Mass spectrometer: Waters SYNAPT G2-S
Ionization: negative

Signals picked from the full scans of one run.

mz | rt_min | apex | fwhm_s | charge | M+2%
373.148 | 8.67 | 1.5e4 | 5 | - | -
399.178 | 8.67 | 1.2e4 | 5 | 1 | -
381.065 | 8.67 | 1.2e4 | 11 | - | -
475.234 | 8.67 | 9.9e3 | 4 | - | -
533.251 | 8.67 | 9.6e3 | 4 | - | -
363.119 | 8.67 | 8.4e3 | 4 | - | -
318.138 | 8.67 | 8.0e3 | 19 | - | -
330.101 | 8.67 | 7.8e3 | 4 | - | -
281.121 | 8.67 | 7.3e3 | 28 | - | -
693.288 | 8.67 | 7.2e3 | 5 | - | -
437.181 | 8.67 | 6.7e3 | 18 | - | -
403.198 | 8.67 | 5.6e3 | 40 | - | -
328.121 | 8.67 | 5.2e3 | 4 | - | -
425.218 | 8.67 | 5.1e3 | 12 | - | -
365.117 | 8.67 | 4.9e3 | 4 | - | -
252.099 | 8.67 | 4.2e3 | 18 | - | -
389.092 | 8.67 | 4.0e3 | 17 | - | -
245.139 | 8.67 | 3.3e3 | 4 | - | -
509.273 | 8.69 | 2.8e4 | 5 | - | -
629.319 | 8.69 | 1.2e4 | 4 | - | -
400.126 | 8.69 | 1.2e4 | 9 | - | -
609.226 | 8.69 | 9.4e3 | 21 | - | -
263.128 | 8.69 | 9.1e3 | 5 | - | -
287.150 | 8.69 | 7.5e3 | 5 | - | -
323.070 | 8.69 | 6.7e3 | 13 | - | -
409.150 | 8.69 | 5.0e3 | 4 | - | -
283.155 | 8.69 | 4.2e3 | 6 | - | -
243.123 | 8.69 | 4.0e3 | 10 | - | -
251.165 | 8.69 | 3.7e3 | 15 | - | -
320.154 | 8.69 | 3.7e3 | 12 | - | -
427.233 | 8.69 | 3.6e3 | 7 | - | -
321.171 | 8.71 | 2.7e4 | 4 | - | -
513.212 | 8.71 | 2.5e4 | 5 | - | -
295.064 | 8.71 | 2.1e4 | 12 | 1 | -
223.064 | 8.71 | 1.8e4 | 12 | - | -
317.159 | 8.71 | 1.3e4 | 4 | - | -
467.229 | 8.71 | 6.9e3 | 25 | - | -
373.060 | 8.71 | 5.4e3 | 8 | - | -
281.139 | 8.71 | 5.2e3 | 4 | - | -
359.151 | 8.71 | 4.4e3 | 6 | - | -
